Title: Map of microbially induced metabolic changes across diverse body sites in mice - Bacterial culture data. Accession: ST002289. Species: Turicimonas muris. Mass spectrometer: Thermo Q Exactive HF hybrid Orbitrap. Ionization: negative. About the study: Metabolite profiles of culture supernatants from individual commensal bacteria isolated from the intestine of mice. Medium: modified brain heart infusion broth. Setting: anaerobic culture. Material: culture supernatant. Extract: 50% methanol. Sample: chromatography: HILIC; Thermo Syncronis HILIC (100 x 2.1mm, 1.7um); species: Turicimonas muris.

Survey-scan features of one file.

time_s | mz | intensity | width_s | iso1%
428 | 497.934 | 1.1e4 | 4 | -
428 | 345.119 | 1.1e4 | 4 | -
428 | 188.035 | 9.3e3 | 7 | -
429 | 497.165 | 8.2e3 | 6 | -
430 | 248.079 | 1.8e4 | 5 | 19
430 | 112.977 | 1.4e4 | 6 | -
430 | 112.995 | 1.3e4 | 8 | -
430 | 343.197 | 8.5e3 | 5 | -
431 | 84.990 | 7.3e4 | 13 | -
431 | 331.103 | 5.7e4 | 4 | -
431 | 318.148 | 1.9e4 | 8 | -
431 | 112.993 | 1.7e4 | 5 | -
431 | 239.103 | 1.2e4 | 6 | -
432 | 399.094 | 3.2e4 | 38 | -
432 | 191.931 | 2.7e4 | 43 | -
432 | 364.186 | 1.6e4 | 8 | -
432 | 399.090 | 1.5e4 | 52 | -
433 | 113.008 | 6.0e4 | 7 | -
433 | 105.960 | 4.4e4 | 62 | -
433 | 144.943 | 3.3e4 | 43 | -
433 | 260.915 | 1.8e4 | 35 | -
434 | 147.941 | 1.1e4 | 43 | -
435 | 180.875 | 3.0e4 | 15 | 13
435 | 261.123 | 2.3e4 | 4 | 19
435 | 320.160 | 8.4e3 | 4 | -
436 | 316.186 | 3.7e4 | 5 | 20
436 | 351.040 | 2.3e4 | 7 | -
436 | 402.116 | 1.8e4 | 4 | -
436 | 113.989 | 8.8e3 | 11 | -
436 | 305.035 | 8.3e3 | 6 | -
436 | 498.015 | 7.9e3 | 28 | -
436 | 147.938 | 1.3e4 | 41 | -
436 | 185.056 | 1.2e4 | 7 | -
436 | 419.028 | 1.1e4 | 6 | -
436 | 112.975 | 1.0e4 | 7 | -
437 | 112.963 | 6.4e4 | 12 | -
437 | 521.184 | 2.3e4 | 6 | 26
437 | 277.118 | 1.1e4 | 9 | -
437 | 336.857 | 7.9e3 | 37 | -
438 | 391.197 | 1.3e4 | 5 | -
439 | 357.213 | 8.8e3 | 8 | -
439 | 311.048 | 2.2e4 | 6 | -
439 | 372.212 | 2.0e4 | 6 | -
439 | 333.030 | 1.2e4 | 5 | -
439 | 112.993 | 7.9e3 | 4 | -
440 | 192.928 | 4.6e4 | 15 | -
440 | 354.163 | 2.3e4 | 6 | 14
440 | 414.064 | 2.1e4 | 48 | -
440 | 431.228 | 1.7e4 | 8 | 25
440 | 182.873 | 1.3e4 | 21 | -
440 | 300.134 | 1.1e4 | 5 | -
440 | 138.019 | 1.1e4 | 73 | -
440 | 179.883 | 8.3e3 | 20 | -
441 | 188.932 | 5.7e4 | 41 | -
441 | 362.874 | 1.0e4 | 34 | -
442 | 430.027 | 1.5e4 | 29 | -
442 | 232.931 | 9.8e3 | 34 | -
442 | 299.121 | 2.3e4 | 7 | 13
443 | 303.095 | 3.0e4 | 5 | 14
443 | 112.963 | 2.4e4 | 17 | -
443 | 272.160 | 1.0e4 | 5 | -
444 | 331.103 | 6.9e4 | 3 | -
444 | 146.082 | 1.5e4 | 5 | -
444 | 329.988 | 1.1e4 | 7 | -
444 | 252.045 | 1.1e4 | 6 | -
444 | 289.955 | 1.0e4 | 6 | -
444 | 347.121 | 9.7e3 | 5 | -
444 | 257.161 | 7.6e3 | 5 | -
445 | 279.134 | 5.5e4 | 5 | 14
445 | 113.007 | 2.0e4 | 5 | -
445 | 255.131 | 2.0e4 | 5 | -
445 | 270.035 | 1.3e4 | 5 | -
445 | 333.074 | 1.2e4 | 5 | -
445 | 123.911 | 1.1e4 | 18 | -
445 | 452.014 | 1.1e4 | 5 | -
445 | 348.158 | 1.0e4 | 8 | -
445 | 400.001 | 9.6e3 | 5 | -
445 | 523.087 | 8.0e3 | 8 | -
445 | 264.027 | 5.7e4 | 5 | 10
445 | 135.970 | 5.3e4 | 36 | -
445 | 325.995 | 3.8e4 | 5 | -
445 | 465.171 | 3.4e4 | 5 | 20
445 | 384.027 | 3.2e4 | 5 | 17
445 | 383.121 | 2.7e4 | 3 | 15
445 | 332.014 | 2.1e4 | 5 | -
445 | 156.063 | 1.4e4 | 8 | -
445 | 238.024 | 1.4e4 | 5 | -
445 | 142.981 | 1.4e4 | 7 | -
445 | 119.975 | 1.3e4 | 16 | -
445 | 202.048 | 1.2e4 | 5 | -
445 | 347.977 | 1.1e4 | 5 | -
445 | 533.158 | 1.1e4 | 5 | -
445 | 397.068 | 8.0e3 | 5 | -
446 | 320.160 | 6.1e4 | 5 | 19
446 | 455.100 | 3.5e4 | 9 | 18
446 | 140.985 | 1.6e4 | 36 | -
446 | 377.084 | 8.5e3 | 5 | -
446 | 388.147 | 7.8e3 | 5 | -
447 | 84.990 | 7.7e4 | 14 | -
447 | 105.989 | 7.0e4 | 69 | -
447 | 341.107 | 4.9e4 | 13 | 13
447 | 161.045 | 4.8e4 | 17 | 6
447 | 228.084 | 1.1e4 | 8 | -
447 | 343.128 | 9.2e3 | 4 | -
447 | 103.003 | 7.9e3 | 18 | -
448 | 398.189 | 1.7e4 | 9 | -
448 | 350.170 | 1.3e4 | 5 | -
448 | 595.271 | 1.3e4 | 8 | 34
448 | 83.025 | 1.2e4 | 48 | -
448 | 286.103 | 1.1e4 | 5 | -
448 | 184.072 | 1.0e4 | 6 | -
448 | 401.238 | 8.6e3 | 6 | -
449 | 587.265 | 9.6e3 | 5 | 38
449 | 213.123 | 2.2e4 | 14 | 9
450 | 192.928 | 4.2e4 | 10 | -
450 | 358.197 | 1.7e4 | 11 | 19
450 | 144.977 | 1.2e4 | 23 | -
450 | 545.280 | 9.1e3 | 8 | -
451 | 265.118 | 5.8e4 | 5 | 14
451 | 153.031 | 1.8e4 | 4 | -
451 | 469.115 | 7.7e3 | 6 | -
452 | 401.128 | 6.1e4 | 5 | 14
452 | 98.971 | 4.0e4 | 21 | -
452 | 245.095 | 1.4e4 | 7 | -
452 | 85.999 | 1.4e4 | 49 | -
452 | 457.192 | 8.7e3 | 5 | -
452 | 129.016 | 8.3e3 | 11 | -
453 | 373.003 | 3.6e4 | 3 | -
453 | 372.212 | 2.3e4 | 8 | 21
454 | 284.098 | 4.9e4 | 58 | -
454 | 180.875 | 2.5e4 | 30 | 13
454 | 304.132 | 1.7e4 | 4 | -
454 | 113.008 | 1.2e4 | 2 | -
454 | 123.911 | 1.1e4 | 5 | -
455 | 291.145 | 2.6e4 | 4 | -
455 | 337.150 | 1.9e4 | 4 | -
455 | 134.047 | 8.5e3 | 50 | -
455 | 344.181 | 8.3e3 | 5 | -
455 | 554.231 | 7.7e3 | 7 | -
455 | 328.044 | 6.7e4 | 4 | 12
455 | 113.007 | 3.9e4 | 3 | -
455 | 749.348 | 2.0e4 | 24 | -
455 | 210.124 | 8.9e3 | 4 | -
455 | 249.804 | 8.6e3 | 22 | -
455 | 112.995 | 8.4e3 | 2 | -
455 | 396.031 | 8.0e3 | 4 | -
457 | 113.007 | 5.7e4 | 5 | -
457 | 193.072 | 2.1e4 | 5 | -
457 | 182.873 | 1.4e4 | 21 | -
458 | 316.737 | 7.0e4 | 36 | -
458 | 452.920 | 4.0e4 | 13 | 11
458 | 123.911 | 1.8e4 | 4 | -
458 | 400.907 | 1.8e4 | 12 | -
458 | 554.231 | 1.5e4 | 11 | -
458 | 210.087 | 1.4e4 | 5 | -
458 | 488.059 | 1.2e4 | 11 | -
458 | 112.995 | 9.7e3 | 4 | -
458 | 534.064 | 9.2e3 | 14 | -
458 | 384.933 | 7.6e4 | 12 | 6
458 | 112.963 | 6.3e4 | 14 | -
458 | 265.118 | 5.0e4 | 5 | 12
458 | 318.736 | 3.2e4 | 60 | -
458 | 113.008 | 2.8e4 | 4 | -
458 | 520.907 | 2.3e4 | 12 | 9
458 | 409.244 | 1.1e4 | 5 | -
458 | 470.223 | 9.2e3 | 9 | 27
458 | 112.977 | 8.2e3 | 6 | -
458 | 429.233 | 7.8e3 | 5 | -
459 | 84.990 | 4.5e4 | 9 | -
459 | 272.160 | 3.3e4 | 5 | 14
459 | 628.260 | 1.5e4 | 5 | 29
459 | 112.993 | 1.1e4 | 5 | -
459 | 112.975 | 9.8e3 | 3 | -
459 | 190.841 | 8.1e3 | 29 | -
460 | 121.913 | 5.2e4 | 28 | -
460 | 588.895 | 1.4e4 | 11 | -
460 | 112.995 | 9.8e3 | 8 | -
461 | 553.228 | 5.1e4 | 15 | -
461 | 523.250 | 4.6e4 | 7 | 25
461 | 516.247 | 4.6e4 | 5 | 21
461 | 257.077 | 3.6e4 | 5 | 11
461 | 184.072 | 1.5e4 | 8 | -
461 | 468.894 | 1.3e4 | 17 | -
461 | 114.055 | 1.1e4 | 5 | -
461 | 586.285 | 9.7e3 | 5 | -
461 | 621.215 | 9.7e3 | 11 | 28
461 | 317.950 | 9.4e3 | 14 | -
461 | 182.042 | 8.9e3 | 5 | -
461 | 536.881 | 8.3e3 | 15 | -
461 | 234.831 | 8.0e3 | 30 | -
461 | 123.911 | 2.2e4 | 24 | -
461 | 112.993 | 1.4e4 | 10 | -
461 | 112.977 | 1.1e4 | 8 | -
461 | 401.238 | 1.0e4 | 5 | -
462 | 94.990 | 1.2e4 | 5 | -
462 | 629.327 | 8.1e3 | 5 | 34
463 | 226.130 | 2.5e4 | 4 | -
463 | 357.213 | 1.9e4 | 5 | 17
463 | 286.092 | 1.8e4 | 5 | -
463 | 302.171 | 1.4e4 | 9 | 15
463 | 387.223 | 7.8e3 | 10 | -
464 | 113.007 | 5.4e4 | 11 | -
464 | 401.128 | 2.9e4 | 16 | 13
464 | 274.118 | 2.7e4 | 4 | -
464 | 323.082 | 2.2e4 | 5 | -
464 | 344.181 | 1.7e4 | 5 | -
464 | 447.223 | 1.3e4 | 6 | 27
464 | 371.228 | 9.3e3 | 11 | -
464 | 219.080 | 6.6e4 | 4 | -
464 | 287.067 | 9.2e3 | 4 | -
465 | 291.145 | 7.2e4 | 5 | 14
465 | 215.066 | 4.2e4 | 5 | 7
465 | 284.160 | 3.8e4 | 5 | 14
465 | 84.990 | 3.7e4 | 4 | -
465 | 289.079 | 3.6e4 | 4 | 10
465 | 156.077 | 3.3e4 | 5 | -
465 | 473.205 | 1.5e4 | 10 | 28
465 | 461.271 | 1.4e4 | 4 | -
465 | 618.257 | 8.3e3 | 7 | 37
465 | 357.066 | 8.1e3 | 4 | -
466 | 285.105 | 7.6e4 | 8 | 9
466 | 243.061 | 3.7e4 | 5 | 6
466 | 588.195 | 2.7e4 | 4 | -
466 | 470.187 | 2.5e4 | 5 | 21
466 | 312.116 | 1.5e4 | 5 | -
466 | 328.186 | 1.5e4 | 5 | 20
466 | 353.092 | 1.4e4 | 7 | -
466 | 193.072 | 1.1e4 | 5 | -
466 | 237.098 | 9.2e3 | 5 | -
466 | 332.138 | 9.1e3 | 5 | -
467 | 299.121 | 6.4e4 | 5 | 13
467 | 277.118 | 5.3e4 | 4 | 14
467 | 309.132 | 2.2e4 | 5 | -
467 | 228.098 | 2.2e4 | 5 | -
467 | 358.171 | 1.7e4 | 4 | -
467 | 363.187 | 1.6e4 | 5 | -
467 | 243.145 | 1.3e4 | 5 | -
467 | 401.067 | 1.3e4 | 5 | -
467 | 482.296 | 9.1e3 | 5 | -
467 | 367.108 | 8.6e3 | 4 | -
467 | 345.105 | 8.4e3 | 4 | -
467 | 255.134 | 8.2e3 | 82 | -
467 | 523.213 | 7.9e3 | 5 | 34
467 | 657.322 | 2.1e4 | 13 | -
468 | 258.144 | 5.4e4 | 5 | 12
468 | 358.197 | 4.5e4 | 5 | 18
468 | 113.007 | 4.3e4 | 14 | -
468 | 363.177 | 3.9e4 | 5 | 17
468 | 112.963 | 2.1e4 | 5 | -
468 | 272.160 | 1.9e4 | 5 | -
468 | 409.182 | 1.5e4 | 5 | -
468 | 615.312 | 1.4e4 | 7 | 30
468 | 319.089 | 1.3e4 | 5 | -
469 | 489.233 | 8.0e4 | 5 | 29
469 | 304.129 | 1.2e4 | 5 | -
469 | 511.215 | 1.2e4 | 5 | -
470 | 112.963 | 3.6e4 | 14 | -
470 | 278.113 | 2.2e4 | 4 | -
471 | 287.067 | 4.7e4 | 4 | -
471 | 357.213 | 1.5e4 | 5 | 16
471 | 366.163 | 1.4e4 | 3 | -
471 | 383.228 | 1.3e4 | 16 | 26
471 | 143.118 | 1.3e4 | 4 | -
471 | 173.092 | 1.2e4 | 5 | -
471 | 391.069 | 8.3e3 | 3 | -
471 | 215.103 | 8.0e3 | 8 | -
471 | 323.082 | 3.0e4 | 4 | -
471 | 314.134 | 1.3e4 | 7 | -
471 | 271.069 | 1.1e4 | 4 | -
471 | 384.173 | 1.0e4 | 4 | -
471 | 188.105 | 9.8e3 | 5 | -
471 | 358.124 | 9.4e3 | 4 | -
472 | 161.045 | 4.0e4 | 17 | 5
472 | 341.107 | 3.2e4 | 10 | -
472 | 455.100 | 3.2e4 | 5 | -
473 | 260.103 | 7.8e3 | 3 | -
474 | 551.317 | 2.9e4 | 17 | 31
474 | 429.233 | 8.3e3 | 8 | -
474 | 112.993 | 7.8e3 | 14 | -
474 | 445.210 | 2.1e4 | 10 | 19
474 | 373.207 | 8.6e3 | 11 | -
474 | 336.155 | 8.5e3 | 5 | -
475 | 114.989 | 4.6e4 | 19 | -
475 | 281.110 | 3.3e4 | 3 | -
475 | 315.166 | 7.8e3 | 3 | -
476 | 249.090 | 5.9e4 | 4 | 10
476 | 643.310 | 3.8e4 | 5 | 32
476 | 226.799 | 3.0e4 | 45 | -
476 | 292.129 | 1.5e4 | 3 | -
476 | 316.113 | 1.5e4 | 4 | -
476 | 356.181 | 1.3e4 | 5 | -
476 | 317.077 | 9.4e3 | 4 | -
476 | 486.255 | 7.8e3 | 3 | -
477 | 84.990 | 4.0e4 | 30 | -
477 | 512.270 | 3.5e4 | 5 | 21
477 | 228.797 | 3.0e4 | 20 | -
477 | 98.906 | 2.4e4 | 25 | -
477 | 324.080 | 1.8e4 | 4 | -
477 | 100.905 | 1.1e4 | 17 | -
477 | 273.087 | 9.4e3 | 4 | -
477 | 327.129 | 9.2e3 | 3 | -
477 | 603.284 | 9.1e3 | 6 | -
477 | 293.113 | 5.7e4 | 4 | -
477 | 644.338 | 1.2e4 | 5 | -
478 | 258.144 | 7.2e4 | 4 | 11
478 | 302.171 | 5.5e4 | 4 | 15
478 | 270.145 | 2.5e4 | 5 | 11
478 | 326.132 | 8.2e3 | 5 | -
478 | 100.903 | 7.8e3 | 17 | -
479 | 226.801 | 7.2e4 | 21 | -
479 | 400.218 | 3.1e4 | 3 | -
479 | 206.102 | 3.0e4 | 5 | 8
479 | 687.417 | 2.7e4 | 9 | 37
479 | 136.861 | 2.1e4 | 13 | -
479 | 468.280 | 2.0e4 | 8 | -
479 | 260.103 | 1.8e4 | 3 | -
479 | 408.080 | 1.7e4 | 17 | 15
479 | 319.089 | 1.3e4 | 4 | -
479 | 179.055 | 1.2e4 | 24 | -
479 | 320.127 | 1.2e4 | 3 | -
480 | 626.313 | 2.8e4 | 3 | -
480 | 314.171 | 2.1e4 | 3 | -
480 | 378.176 | 1.9e4 | 4 | -
480 | 212.114 | 1.1e4 | 3 | -
480 | 129.103 | 8.3e3 | 3 | -
480 | 344.181 | 2.5e4 | 6 | 19
480 | 349.097 | 9.1e3 | 5 | -
480 | 400.168 | 8.3e3 | 4 | -
480 | 322.139 | 8.2e3 | 8 | -
481 | 284.160 | 1.6e4 | 4 | -
481 | 672.234 | 1.0e4 | 4 | -
481 | 314.132 | 8.1e3 | 2 | -
482 | 602.280 | 4.5e4 | 10 | 28
482 | 230.113 | 3.7e4 | 3 | -
482 | 230.063 | 2.4e4 | 5 | -
482 | 290.113 | 2.2e4 | 4 | -
482 | 358.158 | 1.6e4 | 4 | -
482 | 254.025 | 1.5e4 | 4 | -
482 | 158.043 | 1.2e4 | 4 | -
482 | 413.239 | 8.1e3 | 9 | -
482 | 353.092 | 7.9e3 | 5 | -
483 | 281.113 | 6.6e4 | 3 | -
483 | 341.107 | 6.2e4 | 3 | 9
483 | 223.083 | 5.7e4 | 4 | 6
483 | 74.024 | 5.0e4 | 4 | -
483 | 431.138 | 4.7e4 | 4 | 14
483 | 377.084 | 3.9e4 | 4 | -
483 | 430.154 | 3.7e4 | 3 | -
483 | 397.218 | 3.5e4 | 3 | -
483 | 385.207 | 3.4e4 | 7 | 24
483 | 343.197 | 3.3e4 | 4 | -
483 | 156.027 | 2.9e4 | 3 | -
483 | 193.072 | 2.4e4 | 4 | -
483 | 400.090 | 2.3e4 | 4 | -
483 | 357.213 | 2.3e4 | 3 | -
483 | 523.087 | 2.3e4 | 4 | -
483 | 559.233 | 2.1e4 | 4 | -
483 | 315.166 | 1.6e4 | 5 | -
483 | 471.073 | 1.5e4 | 4 | -
483 | 379.081 | 1.3e4 | 4 | -
483 | 469.019 | 1.1e4 | 3 | -
483 | 484.275 | 1.0e4 | 8 | 27
483 | 281.110 | 8.3e3 | 5 | -
483 | 202.011 | 8.0e3 | 4 | -
483 | 522.291 | 7.6e3 | 5 | -
483 | 88.040 | 7.3e4 | 4 | -
483 | 327.116 | 4.7e4 | 5 | 17
483 | 271.090 | 2.5e4 | 3 | -
483 | 718.373 | 1.9e4 | 4 | -
483 | 286.077 | 1.3e4 | 19 | -
484 | 292.129 | 6.9e4 | 2 | -
484 | 278.113 | 3.0e4 | 3 | -
484 | 113.007 | 2.2e4 | 24 | -
484 | 544.242 | 2.0e4 | 4 | -
484 | 557.274 | 1.3e4 | 4 | -
484 | 265.093 | 1.3e4 | 3 | -
484 | 290.087 | 1.2e4 | 10 | -
484 | 374.174 | 1.1e4 | 5 | -
484 | 476.150 | 1.0e4 | 4 | -
484 | 276.101 | 7.9e3 | 8 | -
484 | 617.273 | 7.8e3 | 5 | -
485 | 440.249 | 5.3e4 | 4 | 25
485 | 262.085 | 4.8e4 | 3 | -
485 | 472.239 | 3.7e4 | 3 | -
485 | 303.062 | 1.7e4 | 2 | -
485 | 427.218 | 1.1e4 | 4 | -
485 | 142.981 | 1.1e4 | 24 | -
485 | 672.333 | 8.4e3 | 8 | -
485 | 350.134 | 8.1e3 | 2 | -
486 | 250.093 | 5.6e4 | 5 | 11
486 | 439.218 | 2.0e4 | 4 | 23
486 | 454.265 | 1.9e4 | 4 | 21
486 | 360.176 | 1.7e4 | 3 | -
486 | 253.079 | 9.5e3 | 3 | -
486 | 293.160 | 9.2e3 | 4 | -
486 | 369.212 | 8.0e4 | 3 | 15
486 | 316.150 | 6.9e4 | 8 | -
486 | 241.079 | 3.6e4 | 3 | -
486 | 267.095 | 3.4e4 | 2 | -
486 | 301.150 | 1.9e4 | 4 | -
